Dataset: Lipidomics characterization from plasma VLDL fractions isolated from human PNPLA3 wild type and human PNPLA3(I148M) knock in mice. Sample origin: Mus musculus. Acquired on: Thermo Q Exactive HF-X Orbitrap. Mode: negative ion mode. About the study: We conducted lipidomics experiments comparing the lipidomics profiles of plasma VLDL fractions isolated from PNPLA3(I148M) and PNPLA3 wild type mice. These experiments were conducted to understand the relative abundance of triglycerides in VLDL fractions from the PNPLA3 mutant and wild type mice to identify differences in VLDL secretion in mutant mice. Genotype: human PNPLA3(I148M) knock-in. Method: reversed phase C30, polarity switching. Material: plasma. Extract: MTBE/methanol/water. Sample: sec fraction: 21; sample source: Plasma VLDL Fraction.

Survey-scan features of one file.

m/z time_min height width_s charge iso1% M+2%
346.8722 19.34 9.4e4 7 - - -
313.0464 19.34 8.7e4 11 - - -
248.7293 19.35 1.1e5 4 - - -
550.8800 19.35 8.8e4 15 - - -
249.2139 19.35 8.4e4 4 - - -
656.8860 19.35 7.7e4 17 - - -
642.8068 19.35 4.9e4 5 - - -
207.9309 19.37 7.7e4 11 - - -
535.9345 19.37 6.5e4 11 - - -
372.1270 19.38 9.3e4 39 - - -
304.1266 19.38 7.9e4 8 - - -
212.9878 19.38 5.1e4 6 - - -
386.1299 19.40 9.7e4 33 - - -
840.9458 19.40 9.0e4 19 - - -
331.1130 19.40 7.4e4 8 - - -
294.1793 19.40 7.0e4 11 - - -
556.8729 19.41 4.6e4 8 - - -
384.0839 19.43 8.3e4 10 - - -
467.9478 19.43 7.2e4 9 - - -
235.9192 19.43 7.2e4 18 - - -
421.9425 19.43 6.8e4 11 - - -
538.5295 19.43 6.2e4 6 - - -
231.0485 19.44 8.9e4 42 - - -
457.1666 19.44 7.6e4 15 - - -
743.5954 19.44 6.3e4 5 - - -
361.1482 19.44 6.3e4 12 - - -
249.0232 19.46 1.5e5 87 - - -
213.0990 19.46 6.7e4 9 - - -
278.1109 19.47 1.1e5 70 - - -
511.4737 19.47 8.3e4 13 - - -
262.9895 19.47 7.3e4 6 - - -
348.8699 19.49 1.7e5 5 - - -
229.1076 19.49 6.4e4 7 - - -
301.5267 19.49 5.8e4 6 - - -
578.8692 19.49 5.0e4 13 - - -
510.4977 19.50 9.4e4 37 - - -
582.8816 19.53 8.4e4 10 - - -
249.2140 19.53 8.3e4 15 - - -
346.9972 19.53 7.9e4 7 - - -
286.1164 19.53 7.8e4 8 - - -
262.1237 19.53 7.2e4 11 - - -
510.8821 19.53 6.6e4 14 - - -
264.9344 19.55 9.5e4 27 - - -
439.8887 19.55 6.8e4 10 - - -
258.1214 19.56 7.4e4 8 - - -
537.5258 19.57 1.9e5 136 - - -
567.5367 19.57 1.4e5 62 - - -
428.1016 19.57 6.8e4 19 - - -
652.8293 19.57 6.2e4 5 - - -
656.8864 19.57 6.0e4 8 - - -
228.9053 19.59 9.2e4 8 - - -
334.8976 19.59 6.8e4 8 - - -
300.9759 19.59 6.5e4 14 - - -
266.9105 19.60 8.6e4 18 - - -
257.1253 19.60 8.3e4 12 - - -
442.8948 19.60 7.6e4 21 - - -
317.9656 19.62 1.1e5 54 - - -
371.1687 19.62 8.1e4 5 - - -
241.0946 19.62 7.9e4 24 - - -
743.5961 19.62 6.7e4 6 - - -
458.8946 19.64 6.8e4 8 - - -
250.1599 19.65 8.7e4 17 - - -
612.5643 19.66 9.8e4 13 - - -
793.6291 19.66 9.7e4 28 - - -
489.9299 19.66 5.2e4 7 - - -
492.8570 19.66 5.0e4 6 - - -
427.1561 19.68 7.1e4 10 - - -
273.1205 19.69 1.1e5 49 - - -
248.8302 19.69 1.1e5 27 - - -
543.0272 19.71 8.8e4 23 - - -
248.8262 19.71 8.6e4 19 - - -
550.9444 19.71 6.5e4 6 - - -
566.5602 19.71 6.0e4 7 - - -
259.1050 19.72 7.0e4 5 - - -
255.1096 19.72 5.8e4 3 - - -
397.3689 19.74 1.0e5 6 - - -
250.9643 19.74 7.7e4 13 - - -
541.4832 19.75 9.4e4 13 - - -
294.1795 19.75 7.4e4 15 - - -
375.1644 19.75 6.8e4 9 - - -
231.0482 19.77 8.4e4 16 - - -
213.0991 19.77 6.0e4 8 - - -
584.5327 19.78 1.1e5 35 - - -
467.9482 19.78 8.8e4 18 - - -
253.0891 19.78 8.3e4 35 - - -
538.5291 19.78 7.4e4 13 - - -
553.5222 19.78 6.5e4 6 - - -
300.0815 19.80 9.1e4 34 - - -
301.5249 19.80 7.2e4 16 - - -
212.9877 19.80 6.3e4 6 - - -
362.8761 19.81 8.1e4 9 - - -
534.9320 19.81 5.3e4 5 - - -
840.9460 19.83 9.7e4 19 - - -
593.5887 19.83 8.3e4 7 - - -
224.8707 19.84 1.5e5 27 - - -
427.1564 19.84 9.6e4 11 - - -
737.5812 19.87 8.8e4 8 - - -
514.8936 19.87 8.7e4 11 - - -
247.0941 19.87 8.3e4 29 - - -
597.5452 19.87 7.6e4 11 - - -
428.9634 19.87 7.0e4 6 - - -
457.1672 19.87 6.3e4 14 - - -
221.1541 19.87 6.2e4 10 - - -
245.9889 19.89 8.0e4 22 - - -
719.5871 19.90 7.3e4 34 - - -
208.0726 19.90 7.3e4 6 - - -
315.1426 19.90 5.9e4 9 - - -
315.0820 19.91 9.0e4 47 - - -
204.9701 19.91 6.9e4 23 - - -
552.9429 19.91 5.9e4 6 - - -
231.0487 19.93 8.7e4 4 - - -
235.9192 19.93 7.9e4 5 - - -
207.9310 19.93 7.0e4 9 - - -
331.1128 19.93 6.6e4 9 - - -
225.8970 19.94 1.2e5 42 - - -
208.0493 19.94 4.8e4 7 - - -
374.9069 19.96 8.7e4 57 - - -
296.9822 19.96 8.1e4 10 - - -
257.1255 19.96 7.4e4 13 - - -
521.9148 19.96 6.8e4 6 - - -
920.9515 19.96 6.6e4 7 - - -
656.8231 19.97 7.6e4 8 - - -
411.3845 19.97 7.5e4 16 - - -
624.8605 19.97 6.0e4 6 - - -
814.6017 19.99 1.3e5 97 - - -
300.9761 19.99 7.5e4 15 - - -
525.4711 19.99 5.6e4 7 - - -
456.8980 19.99 5.4e4 6 - - -
442.8947 20.00 9.9e4 23 - - -
538.5296 20.00 8.6e4 24 - - -
344.0910 20.00 8.2e4 23 - - -
262.9896 20.00 7.8e4 27 - - -
262.1237 20.00 7.5e4 23 - - -
492.8554 20.00 7.2e4 8 - - -
566.5603 20.00 6.9e4 18 - - -
457.3893 20.00 6.2e4 11 - - -
212.9878 20.00 5.4e4 7 - - -
208.0725 20.02 9.0e4 7 - - -
314.1089 20.02 8.0e4 11 - - -
209.9264 20.02 5.0e4 6 - - -
264.9344 20.03 7.8e4 14 - - -
346.9973 20.03 7.1e4 11 - - -
203.0205 20.03 5.9e4 13 - - -
384.9486 20.06 1.4e5 105 - - -
612.5644 20.06 9.5e4 14 - - -
472.9362 20.09 1.0e5 11 - - -
385.1344 20.09 7.2e4 8 - - -
455.4113 20.10 8.6e4 8 - - -
285.9676 20.10 8.3e4 6 - - -
586.8374 20.10 7.0e4 4 - - -
386.1301 20.10 7.0e4 13 - - -
327.0927 20.10 6.0e4 7 - - -
365.1350 20.12 6.7e4 7 - - -
719.5876 20.13 9.1e4 11 - - -
524.5137 20.13 8.5e4 29 - - -
485.1619 20.13 6.6e4 4 - - -
227.1151 20.13 5.2e4 7 - - -
224.8680 20.15 1.5e5 12 - - -
793.6297 20.15 1.0e5 31 - - -
362.9415 20.15 9.9e4 18 - - -
623.5989 20.15 9.6e4 22 - - -
568.8926 20.15 8.4e4 16 - - -
285.9091 20.15 7.1e4 10 - - -
300.9763 20.16 9.5e4 10 - - -
550.9451 20.16 7.7e4 10 - - -
421.9424 20.16 7.4e4 11 - - -
510.8820 20.16 6.5e4 10 - - -
246.1212 20.16 4.9e4 8 - - -
840.9458 20.18 1.0e5 22 - - -
375.1641 20.18 7.8e4 17 - - -
371.1687 20.19 6.6e4 17 - - -
511.4738 20.21 9.3e4 27 - - -
736.5860 20.21 9.1e4 15 - - -
219.0984 20.21 8.7e4 22 - - -
624.8608 20.21 5.7e4 6 - - -
568.5393 20.21 5.2e4 6 - - -
249.0098 20.22 1.5e5 11 - - -
538.9264 20.22 7.7e4 27 - - -
307.1092 20.22 6.2e4 6 - - -
269.1402 20.24 6.3e4 19 - - -
654.8261 20.24 6.3e4 5 - - -
225.8970 20.25 1.2e5 78 - - -
1029.8723 20.25 7.8e4 13 - - -
656.8224 20.25 6.6e4 5 - - -
498.7847 20.27 1.3e5 6 - - -
500.7855 20.27 8.5e4 6 - - -
596.5722 20.27 5.2e4 9 - - -
248.8265 20.28 8.8e4 11 - - -
317.9657 20.28 7.9e4 11 - - -
344.0910 20.28 7.6e4 13 - - -
621.6192 20.28 7.3e4 10 - - -
756.9460 20.28 6.8e4 6 - - -
539.5049 20.29 9.1e4 6 - - -
248.7297 20.31 1.1e5 19 - - -
258.9164 20.31 1.1e5 6 - - -
426.9853 20.32 7.3e4 4 - - -
262.0752 20.34 1.1e5 6 - - -
556.8721 20.34 6.7e4 10 - - -
264.9344 20.35 8.5e4 10 - - -
238.0078 20.35 7.1e4 6 - - -
241.0946 20.37 1.2e5 62 - - -
249.2141 20.37 8.1e4 10 - - -
362.9416 20.38 7.7e4 14 - - -
756.9467 20.38 6.6e4 7 - - -
490.8586 20.38 6.3e4 13 - - -
249.0231 20.40 1.3e5 26 - - -
247.7946 20.40 9.2e4 14 - - -
471.4046 20.40 7.8e4 9 - - -
506.8726 20.40 7.0e4 16 - - -
276.1037 20.40 6.7e4 7 - - -
385.1348 20.40 6.0e4 16 - - -
514.8940 20.41 1.1e5 11 - - -
399.1498 20.41 7.2e4 7 - - -
525.4708 20.41 7.2e4 7 - - -
266.9105 20.43 1.1e5 19 - - -
542.8553 20.43 6.6e4 10 - - -
228.9804 20.43 5.6e4 6 - - -
248.8296 20.44 1.2e5 38 - - -
269.1402 20.44 8.8e4 10 - - -
244.1066 20.44 8.6e4 39 - - -
594.9637 20.44 7.9e4 12 - - -
300.9758 20.44 7.0e4 10 - - -
207.9309 20.44 6.4e4 13 - - -
551.5416 20.45 1.7e5 66 - - -
656.8862 20.45 1.1e5 44 - - -
342.0536 20.45 8.3e4 9 - - -
472.9122 20.45 5.9e4 6 - - -
224.8714 20.47 1.4e5 23 - - -
331.1128 20.47 1.1e5 18 - - -
384.0836 20.48 1.2e5 11 - - -
457.3891 20.48 7.8e4 24 - - -
723.6877 20.48 7.5e4 11 - - -
397.3689 20.48 7.5e4 13 - - -
258.1212 20.48 5.1e4 10 - - -
731.6224 20.50 1.4e5 19 - - -
471.9429 20.50 9.4e4 5 - - -
552.5450 20.50 8.1e4 25 - - -
367.9072 20.50 7.9e4 18 - - -
285.9675 20.50 7.0e4 6 - - -
505.9039 20.50 7.0e4 14 - - -
460.8921 20.50 6.1e4 6 - - -
995.8796 20.51 1.2e5 5 - - -
586.8377 20.51 1.1e5 17 - - -
231.0487 20.51 1.1e5 39 - - -
511.4739 20.51 9.2e4 9 - - -
456.8982 20.51 8.7e4 31 - - -
457.1669 20.51 8.5e4 14 - - -
556.8711 20.51 8.1e4 11 - - -
588.8348 20.51 7.1e4 8 - - -
375.1643 20.51 6.1e4 17 - - -
504.8770 20.51 5.8e4 8 - - -
374.9070 20.53 1.3e5 11 - - -
480.9604 20.53 7.2e4 9 - - -
608.8463 20.56 1.0e5 11 - - -
798.6074 20.56 1.0e5 60 - - -
204.9701 20.56 8.9e4 19 - - -
235.9192 20.56 6.5e4 8 - - -
538.5297 20.56 6.2e4 5 - - -
507.8775 20.56 5.0e4 5 - - -
635.6351 20.57 6.2e4 8 - - -
494.8527 20.57 5.4e4 7 - - -
362.9416 20.58 8.0e4 9 - - -
756.9470 20.58 7.3e4 11 - - -
262.1238 20.63 9.9e4 18 - - -
317.9654 20.63 7.6e4 7 - - -
400.1088 20.63 7.3e4 6 - - -
301.5271 20.63 6.7e4 24 - - -
625.5764 20.63 5.7e4 5 - - -
471.4050 20.65 8.1e4 6 - - -
245.9888 20.66 8.7e4 14 - - -
566.5604 20.66 8.6e4 14 - - -
737.5816 20.66 7.4e4 7 - - -
557.8346 20.67 1.1e5 7 - - -
248.9369 20.69 1.5e5 8 - - -
719.5870 20.69 9.4e4 46 - - -
247.0940 20.69 8.2e4 17 - - -
315.0820 20.72 9.8e4 27 - - -
743.5958 20.72 9.3e4 78 - - -
315.1425 20.72 7.3e4 18 - - -
246.1211 20.72 6.9e4 23 - - -
224.8685 20.73 1.6e5 41 - - -
262.0753 20.73 1.2e5 19 - - -
371.9016 20.73 1.2e5 22 - - -
623.5992 20.73 1.1e5 55 - - -
536.9296 20.73 7.7e4 4 - - -
510.8821 20.73 7.1e4 5 - - -
556.8717 20.75 1.1e5 20 - - -
248.8267 20.78 1.1e5 30 - - -
588.8353 20.78 9.1e4 26 - - -
651.6308 20.78 8.5e4 33 - - -
779.7504 20.78 8.1e4 7 - - -
396.8915 20.78 7.7e4 18 - - -
248.9304 20.79 1.2e5 17 - - -
224.8724 20.81 1.2e5 7 - - -
203.0204 20.81 7.3e4 15 - - -
535.9353 20.81 5.8e4 5 - - -
249.0097 20.82 1.5e5 5 - - -
625.5771 20.82 1.2e5 17 - - -
315.1035 20.82 8.1e4 25 - - -
494.8527 20.82 7.4e4 13 - - -
534.8669 20.82 6.3e4 7 - - -
565.5572 20.84 1.9e5 46 - - -
294.9535 20.84 1.6e5 7 - - -
500.9066 20.84 1.5e5 20 - - -
248.7295 20.84 1.3e5 41 - - -
456.8979 20.84 1.2e5 9 - - -
257.1257 20.84 1.1e5 51 - - -
514.8940 20.84 1.1e5 22 - - -
400.1089 20.84 9.9e4 21 - - -
421.9425 20.84 9.0e4 9 - - -
854.9618 20.84 8.8e4 14 - - -
244.1066 20.84 8.5e4 13 - - -
342.0534 20.84 7.3e4 21 - - -
585.5348 20.84 7.3e4 7 - - -
496.4816 20.84 6.9e4 8 - - -
724.6900 20.84 6.6e4 7 - - -
584.8410 20.85 9.9e4 11 - - -
212.9877 20.85 9.4e4 41 - - -
346.9975 20.85 8.6e4 17 - - -
327.0929 20.85 8.4e4 10 - - -
253.0893 20.85 7.6e4 11 - - -
715.6143 20.85 7.5e4 3 - - -
514.4548 20.85 7.4e4 22 - - -
504.8783 20.85 6.5e4 18 - - -
325.1845 20.86 1.4e5 80 - - -
467.9480 20.86 1.2e5 25 2 64 -
466.9447 20.86 1.1e5 44 - - -
586.8381 20.86 1.1e5 69 - - -
262.1237 20.86 8.4e4 18 - - -
460.8915 20.86 7.9e4 19 - - -
385.1346 20.86 7.5e4 18 - - -
505.9039 20.86 7.1e4 7 - - -
321.9443 20.86 6.9e4 20 - - -
737.5827 20.86 6.6e4 3 - - -
304.1267 20.88 1.1e5 9 - - -
480.9599 20.88 9.8e4 13 - - -
566.5601 20.88 8.4e4 6 - - -
362.9415 20.88 8.4e4 10 - - -
635.6362 20.88 7.0e4 11 - - -
294.0977 20.88 6.5e4 8 - - -
393.1301 20.88 5.5e4 4 - - -
677.6829 20.88 5.0e4 11 - - -
248.9493 20.89 1.6e5 5 - - -
427.1564 20.89 9.9e4 29 - - -
247.7944 20.89 8.3e4 11 - - -
511.4738 20.89 8.3e4 17 - - -
249.1497 20.89 6.8e4 15 - - -
536.8641 20.91 1.8e5 18 - - -
793.6302 20.91 1.0e5 9 - - -
426.9852 20.91 9.9e4 44 - - -
696.6590 20.91 7.6e4 16 - - -
542.4863 20.91 6.7e4 23 - - -
570.5171 20.91 6.4e4 5 - - -
362.8761 20.92 9.9e4 72 - - -
221.1542 20.92 8.5e4 16 - - -
594.9635 20.92 7.8e4 14 - - -
508.8687 20.92 7.3e4 15 - - -
471.9428 20.92 7.0e4 6 - - -
301.0771 20.92 7.0e4 10 - - -
341.1583 20.92 6.8e4 14 - - -
649.6508 20.92 6.6e4 13 - - -
375.1643 20.92 6.5e4 9 - - -
498.7853 20.95 1.9e5 9 - - -
224.8669 20.95 1.4e5 13 - - -
352.8541 20.95 1.3e5 6 - - -
522.9113 20.95 1.0e5 26 - - -
622.8624 20.95 9.6e4 14 - - -
584.9064 20.95 8.8e4 12 - - -
231.0487 20.95 6.8e4 19 - - -
367.9071 20.97 1.1e5 20 - - -
308.9163 20.97 7.5e4 7 - - -
262.0751 20.98 1.5e5 11 - - -
249.1166 20.98 1.1e5 76 - - -
317.9656 20.98 9.8e4 45 - - -
365.1349 20.98 7.5e4 11 - - -
608.8458 20.98 7.2e4 9 - - -
500.7856 20.98 6.4e4 6 - - -
552.5445 20.98 6.3e4 9 - - -
471.1460 20.98 5.7e4 6 - - -
232.9318 21.00 1.3e5 29 - - -
371.9014 21.00 1.2e5 14 - - -
618.8678 21.00 8.6e4 13 - - -
604.8507 21.00 8.1e4 15 - - -
457.1670 21.00 6.2e4 6 - - -
253.0892 21.01 7.7e4 7 - - -
620.8646 21.03 1.1e5 17 - - -
838.9486 21.03 9.8e4 6 - - -
570.8902 21.04 1.1e5 18 - - -
586.9037 21.04 9.5e4 12 - - -
539.5054 21.04 9.1e4 11 - - -
371.1687 21.07 6.9e4 33 - - -
536.9289 21.08 1.0e5 14 - - -
455.4114 21.10 9.3e4 55 - - -
572.8877 21.11 1.2e5 18 - - -
426.9512 21.11 8.6e4 53 - - -
798.6071 21.11 8.5e4 11 - - -
290.1108 21.11 8.4e4 19 - - -
793.6310 21.11 7.4e4 5 - - -
341.1083 21.11 6.7e4 14 - - -
327.0927 21.11 6.5e4 7 - - -
